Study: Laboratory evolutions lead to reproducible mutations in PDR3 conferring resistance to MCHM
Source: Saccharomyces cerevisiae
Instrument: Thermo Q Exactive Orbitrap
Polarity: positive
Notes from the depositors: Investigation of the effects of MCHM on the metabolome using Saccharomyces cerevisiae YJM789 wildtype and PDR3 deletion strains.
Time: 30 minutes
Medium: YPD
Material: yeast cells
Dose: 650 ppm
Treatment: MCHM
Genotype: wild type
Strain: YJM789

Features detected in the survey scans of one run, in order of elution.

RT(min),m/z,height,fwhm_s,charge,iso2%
0.21,225.124,7.4e5,3,-,-
0.21,154.086,7.2e5,2,-,-
0.21,328.233,7.2e5,6,-,-
0.21,156.102,7.0e5,2,-,-
0.21,152.071,6.6e5,2,-,-
0.21,558.349,5.1e5,3,-,-
0.21,514.322,4.3e5,2,-,-
0.21,182.082,2.6e5,4,-,-
0.21,136.076,2.5e5,4,-,-
0.21,130.065,2.3e5,13,-,-
0.22,132.066,3.0e6,3,-,-
0.22,344.228,2.9e6,5,1,-
0.22,300.202,2.8e6,5,1,-
0.22,277.119,2.3e6,6,-,-
0.22,131.534,2.3e6,4,-,-
0.22,388.254,2.2e6,5,1,-
0.22,239.149,1.9e6,5,1,-
0.22,125.071,1.8e6,4,-,-
0.22,256.176,1.6e6,5,-,-
0.22,244.138,1.4e6,4,-,-
0.22,432.281,1.3e6,6,-,-
0.22,305.157,1.1e6,5,-,-
0.22,110.021,1.1e6,3,-,-
0.22,161.092,1.1e6,3,-,-
0.22,229.065,1.1e6,2,-,-
0.22,132.532,9.7e5,4,-,-
0.22,349.184,9.6e5,6,-,-
0.22,169.061,9.6e5,3,-,-
0.22,90.056,7.7e5,3,-,-
0.22,197.092,7.7e5,3,-,-
0.22,340.187,7.3e5,2,-,-
0.22,101.080,7.2e5,3,-,-
0.22,261.145,7.2e5,2,-,-
0.22,283.175,7.0e5,6,-,-
0.22,129.103,6.7e5,5,-,-
0.22,316.129,6.7e5,2,-,-
0.22,217.064,6.3e5,2,-,-
0.22,485.261,5.8e5,4,-,-
0.22,157.097,5.3e5,6,-,-
0.22,144.102,4.8e5,4,-,-
0.22,174.055,3.9e5,3,-,-
0.22,141.102,3.6e5,3,-,-
0.22,170.081,3.4e5,3,-,-
0.22,90.508,3.1e5,4,-,-
0.22,111.056,2.9e5,3,-,-
0.22,91.006,2.9e5,3,-,-
0.22,128.071,2.7e5,7,-,-
0.22,263.070,2.7e5,6,-,-
0.22,289.140,2.6e5,6,-,-
0.22,272.161,2.3e5,5,-,-
0.22,202.108,2.3e5,9,-,-
0.22,100.012,2.1e5,6,-,-
0.22,327.202,2.0e5,3,-,-
0.22,519.244,2.0e5,5,-,-
0.22,270.145,1.9e5,10,-,-
0.24,193.064,3.7e5,7,-,-
0.24,115.051,3.0e5,7,-,-
0.25,392.228,1.1e5,23,-,-
0.25,391.284,1.1e5,20,-,-
0.26,165.066,5.4e5,5,-,-
0.26,125.037,3.3e5,3,-,-
0.28,199.108,2.6e6,4,-,-
0.28,188.074,6.4e5,3,-,-
0.28,162.066,4.6e5,4,-,-
0.28,409.184,3.3e5,8,-,-
0.28,453.210,2.9e5,9,-,-
0.28,104.071,2.8e5,4,-,-
0.28,344.316,2.7e5,15,-,-
0.28,365.158,2.7e5,6,-,-
0.28,477.231,2.5e5,4,-,-
0.28,433.205,2.5e5,6,-,-
0.28,345.152,2.4e5,9,-,-
0.28,389.179,2.3e5,4,-,-
0.28,317.111,2.2e5,9,-,-
0.28,497.236,2.1e5,10,-,-
0.28,105.954,2.1e5,46,-,-
0.28,272.259,1.6e5,15,-,-
0.28,188.958,1.5e5,23,-,-
0.28,428.249,1.4e5,3,-,-
0.28,499.252,1.4e5,12,-,-
0.28,157.109,9.9e4,6,-,-
0.29,196.108,2.1e6,3,-,-
0.29,143.082,8.0e5,4,-,-
0.29,183.113,6.5e5,5,-,-
0.29,137.071,6.2e5,3,-,-
0.29,523.325,4.3e5,8,-,-
0.29,205.962,4.3e5,6,-,-
0.29,189.988,3.8e5,6,-,-
0.29,127.087,3.8e5,4,-,-
0.29,253.116,3.7e5,6,-,-
0.29,176.092,3.5e5,10,-,-
0.29,70.066,3.3e5,8,-,-
0.29,425.215,3.2e5,9,-,-
0.29,711.393,2.4e5,21,-,-
0.29,415.194,2.3e5,8,-,-
0.29,397.184,2.2e5,7,-,-
0.29,201.124,2.1e5,6,-,-
0.29,443.226,1.9e5,7,-,-
0.29,441.210,1.8e5,7,-,-
0.29,357.152,1.7e5,5,-,-
